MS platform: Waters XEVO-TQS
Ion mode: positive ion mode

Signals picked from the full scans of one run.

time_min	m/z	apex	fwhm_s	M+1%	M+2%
6.77	281.255	1.3e8	84	-	-
6.77	281.318	1.3e8	82	-	-
6.77	281.066	1.3e8	84	-	-
6.77	280.940	1.3e8	84	-	-
6.77	281.003	1.3e8	84	-	-
6.77	191.184	7.0e7	12	-	-
6.77	191.121	6.9e7	12	-	-
6.77	191.058	6.9e7	12	-	-
6.77	190.869	6.5e7	12	-	-
6.77	191.247	6.4e7	12	-	-
6.77	190.995	6.4e7	12	37	-
6.77	191.310	6.3e7	14	-	-
6.80	280.688	1.3e8	82	-	-
6.80	280.751	1.3e8	82	-	-
6.80	281.381	1.3e8	82	-	-
6.80	281.444	1.3e8	82	-	-
6.80	280.814	1.3e8	82	-	-
6.80	280.877	1.3e8	84	-	-
6.84	280.625	1.3e8	82	-	-
6.84	263.922	1.3e8	44	-	-
6.84	264.048	1.3e8	72	-	-
6.84	264.300	1.3e8	72	-	-
6.84	264.174	1.3e8	72	-	-
6.87	263.985	1.3e8	72	-	-
6.87	263.859	1.3e8	28	-	-
6.87	263.796	1.3e8	28	-	-
6.87	264.237	1.3e8	72	-	-
6.87	264.111	1.3e8	72	-	-
6.87	359.787	8.2e7	30	-	-
6.90	281.507	1.3e8	80	-	-
6.94	246.022	1.3e8	20	-	-
6.94	245.959	1.3e8	20	-	-
6.94	245.896	1.3e8	20	-	-
6.94	245.833	1.3e8	20	-	-
6.94	245.770	1.3e8	20	-	-
6.94	245.707	1.3e8	18	-	-
6.94	245.644	1.3e8	18	-	-
6.94	263.733	1.3e8	28	-	-
6.94	263.670	1.3e8	28	-	-
6.94	263.607	1.3e8	26	-	-
